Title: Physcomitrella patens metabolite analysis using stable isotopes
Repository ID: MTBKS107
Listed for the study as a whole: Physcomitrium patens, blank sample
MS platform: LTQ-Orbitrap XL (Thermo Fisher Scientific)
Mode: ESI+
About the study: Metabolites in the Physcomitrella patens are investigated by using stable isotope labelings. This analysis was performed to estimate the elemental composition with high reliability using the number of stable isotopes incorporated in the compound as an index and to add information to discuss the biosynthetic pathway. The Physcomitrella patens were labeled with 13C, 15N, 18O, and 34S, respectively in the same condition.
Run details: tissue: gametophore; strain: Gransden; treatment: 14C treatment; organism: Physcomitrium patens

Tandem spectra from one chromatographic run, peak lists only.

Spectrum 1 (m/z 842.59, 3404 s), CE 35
ms2:
  825.73: 999
  785.39: 932
  359.45: 528
  727.59: 525
  664.16: 465
  783.64: 456
  808.42: 405
  761.14: 371
  807.61: 357
  561.21: 306
  575.73: 288
  565.30: 265
  664.80: 264
  643.96: 250

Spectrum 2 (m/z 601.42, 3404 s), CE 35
ms2:
  510.42: 999
  511.35: 950
  585.41: 841
  543.39: 329
  509.42: 311
  584.37: 290
  542.42: 221
  567.52: 208
  222.27: 136
  223.24: 93
  566.52: 75
  417.31: 72
  443.05: 70
  544.32: 69

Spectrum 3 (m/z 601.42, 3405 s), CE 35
ms2:
  510.40: 999
  509.38: 879
  542.35: 599
  584.52: 564
  541.40: 386
  583.61: 375
  508.24: 244
  543.39: 217
  566.43: 182
  222.17: 146
  221.05: 103
  443.50: 98
  223.18: 97
  565.28: 82

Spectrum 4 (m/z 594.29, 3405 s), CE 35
ms2:
  536.34: 999
  535.41: 735
  537.34: 566
  534.34: 81
  567.38: 35
  568.30: 34
  578.33: 30
  564.35: 25
  577.32: 24
  463.33: 23
  550.34: 22
  579.34: 21

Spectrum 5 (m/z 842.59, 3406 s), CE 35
ms2:
  663.41: 999
  361.31: 394
  359.28: 365
  645.41: 129
  807.43: 129
  553.40: 58
  825.40: 54
  571.47: 53
  363.25: 49
  806.62: 46
  285.35: 45
  269.33: 42
  267.32: 42
  287.28: 34

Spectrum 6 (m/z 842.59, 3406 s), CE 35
ms2:
  561.31: 999
  664.49: 902
  783.55: 817
  825.82: 614
  539.49: 603
  521.56: 531
  729.68: 463
  523.33: 430
  776.31: 428
  587.51: 426
  531.28: 315
  785.78: 308
  593.54: 279
  537.33: 266

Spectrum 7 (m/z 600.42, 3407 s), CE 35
ms2:
  510.35: 999
  509.42: 657
  584.36: 535
  542.40: 379
  508.64: 316
  541.42: 289
  583.32: 227
  543.47: 157
  566.44: 130
  222.22: 117
  221.20: 100
  223.22: 81
  540.51: 80
  495.42: 66

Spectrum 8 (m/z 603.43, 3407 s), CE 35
ms2:
  510.41: 999
  511.43: 806
  585.41: 631
  584.62: 494
  509.34: 383
  543.30: 263
  567.49: 256
  542.34: 190
  222.19: 130
  223.14: 108
  508.42: 102
  444.39: 97
  544.31: 70
  566.39: 66

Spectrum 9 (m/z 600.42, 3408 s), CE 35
ms2:
  509.41: 999
  541.33: 955
  508.56: 805
  583.41: 605
  540.37: 494
  542.36: 391
  565.52: 191
  507.53: 158
  582.52: 127
  222.13: 122
  221.21: 120
  442.48: 96
  539.33: 67
  443.40: 63

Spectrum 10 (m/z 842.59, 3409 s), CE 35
ms2:
  663.43: 999
  359.25: 381
  361.24: 368
  807.23: 174
  645.47: 96
  571.48: 85
  825.05: 66
  267.31: 51
  285.22: 49
  553.40: 44
  269.33: 42
  523.26: 40
  521.36: 36
  487.34: 33

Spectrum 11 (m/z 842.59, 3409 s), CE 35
ms2:
  664.49: 999
  825.63: 463
  561.38: 347
  808.35: 325
  359.59: 304
  826.51: 265
  362.10: 213
  523.28: 196
  663.08: 182
  572.42: 176
  538.26: 171
  646.44: 159
  797.71: 154
  524.24: 150

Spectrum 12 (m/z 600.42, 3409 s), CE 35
ms2:
  509.39: 999
  510.41: 940
  584.52: 615
  583.37: 345
  542.35: 345
  508.56: 311
  541.31: 293
  566.40: 143
  222.15: 110
  221.13: 110
  223.31: 97
  507.74: 83
  543.41: 83
  540.36: 77

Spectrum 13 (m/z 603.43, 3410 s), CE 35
ms2:
  511.39: 999
  510.46: 982
  585.42: 569
  509.47: 456
  584.58: 433
  543.42: 234
  567.42: 190
  542.36: 179
  508.66: 148
  222.17: 124
  223.17: 114
  566.33: 103
  445.40: 76
  541.34: 71

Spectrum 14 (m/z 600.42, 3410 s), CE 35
ms2:
  509.41: 999
  541.33: 748
  508.58: 742
  583.35: 664
  540.27: 375
  542.38: 235
  565.44: 169
  582.30: 153
  222.17: 131
  221.20: 131
  507.60: 118
  539.32: 89
  442.49: 65
  443.39: 64

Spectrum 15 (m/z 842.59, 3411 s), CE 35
ms2:
  663.44: 999
  359.18: 383
  361.30: 330
  825.32: 145
  645.53: 137
  807.47: 124
  795.27: 119
  823.03: 119
  824.15: 99
  796.28: 90
  701.42: 87
  797.21: 78
  806.77: 75
  553.51: 60

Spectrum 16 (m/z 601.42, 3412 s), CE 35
ms2:
  511.45: 999
  585.42: 926
  510.36: 800
  543.36: 441
  579.99: 401
  584.52: 337
  509.32: 333
  567.41: 323
  542.39: 305
  522.01: 242
  432.17: 216
  593.76: 200
  544.32: 164
  451.17: 111

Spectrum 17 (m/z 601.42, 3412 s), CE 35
ms2:
  542.34: 999
  584.35: 859
  510.48: 837
  509.59: 782
  541.30: 587
  543.44: 399
  578.69: 366
  592.87: 283
  508.63: 268
  583.60: 264
  579.50: 219
  566.43: 206
  222.20: 125
  556.44: 125

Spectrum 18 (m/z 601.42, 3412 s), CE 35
ms2:
  541.35: 999
  509.48: 586
  540.47: 438
  542.35: 383
  583.54: 365
  508.31: 229
  582.92: 185
  591.78: 162
  577.67: 162
  578.49: 159
  592.61: 104
  565.46: 99
  539.76: 97
  569.45: 88

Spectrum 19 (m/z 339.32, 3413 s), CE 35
ms2:
  280.21: 999
  210.19: 447
  297.72: 116
  252.30: 85
  321.04: 45
  329.95: 33
  318.66: 31

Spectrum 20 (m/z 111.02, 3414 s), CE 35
ms2:
  90.52: 999
  89.48: 538
  91.55: 313
  99.47: 280
  98.29: 114
  100.46: 76
  111.06: 36

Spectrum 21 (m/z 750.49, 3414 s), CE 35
ms2:
  733.24: 999
  734.28: 749
  610.38: 638
  611.39: 356
  592.50: 338
  593.41: 274
  609.50: 183
  591.66: 93
  608.64: 26

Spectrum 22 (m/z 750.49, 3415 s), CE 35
ms2:
  733.26: 999
  732.29: 914
  609.38: 670
  610.42: 556
  592.50: 395
  591.46: 373
  608.50: 153
  731.68: 87
  590.48: 62
  715.41: 25
  352.28: 25
  314.39: 22
  353.17: 21

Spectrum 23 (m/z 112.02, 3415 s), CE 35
ms2:
  91.56: 999
  90.89: 304
  100.47: 265
  99.81: 88
  111.84: 32

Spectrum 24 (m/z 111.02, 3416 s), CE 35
ms2:
  89.52: 999
  90.52: 912
  91.56: 270
  99.31: 230
  98.30: 182
  100.39: 96
  87.58: 28
  111.07: 22

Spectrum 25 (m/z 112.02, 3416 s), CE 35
ms2:
  91.40: 999
  100.22: 243

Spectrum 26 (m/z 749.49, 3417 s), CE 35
ms2:
  733.29: 999
  732.24: 867
  609.33: 612
  610.31: 577
  592.45: 358
  591.41: 354
  608.50: 120
  590.41: 71
  352.27: 27
  353.22: 21
  607.48: 20
  715.49: 20

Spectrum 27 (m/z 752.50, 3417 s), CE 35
ms2:
  733.28: 999
  734.33: 937
  610.40: 623
  611.35: 519
  592.45: 382
  593.46: 334
  609.57: 154
  591.54: 85
  608.76: 33
  590.74: 27
  715.54: 21

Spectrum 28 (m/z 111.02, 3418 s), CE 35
ms2:
  89.54: 999
  90.52: 434
  98.30: 203
  91.49: 142
  99.36: 137
  100.36: 53

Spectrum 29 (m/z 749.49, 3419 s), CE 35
ms2:
  733.23: 999
  732.20: 511
  610.45: 499
  609.36: 400
  592.46: 305
  591.55: 264
  608.47: 118
  590.41: 35
  352.20: 20

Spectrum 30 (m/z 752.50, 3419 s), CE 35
ms2:
  734.34: 999
  733.27: 777
  610.54: 582
  611.40: 453
  593.40: 342
  592.49: 317
  609.69: 228
  591.52: 74

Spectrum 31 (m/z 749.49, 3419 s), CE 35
ms2:
  732.34: 999
  609.45: 531
  591.32: 412
  731.24: 373
  608.54: 356
  590.18: 186
  607.66: 97
  314.40: 25

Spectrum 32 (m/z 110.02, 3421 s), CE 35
ms2:
  89.52: 999
  90.50: 277
  98.40: 218
  91.57: 76
  99.45: 73
  100.38: 21

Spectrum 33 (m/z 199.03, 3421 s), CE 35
ms2:
  158.00: 999
  181.02: 70
  74.01: 53
  178.35: 22

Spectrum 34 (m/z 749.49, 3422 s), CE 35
ms2:
  733.39: 999
  610.39: 511
  592.48: 456
  732.26: 436
  609.63: 372
  591.40: 211
  608.76: 174
  590.41: 45
  715.46: 31
  352.35: 28

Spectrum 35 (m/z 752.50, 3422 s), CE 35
ms2:
  734.27: 999
  611.30: 630
  733.26: 522
  593.40: 412
  610.44: 386
  592.43: 206
  609.75: 140
  591.49: 48
  716.35: 22
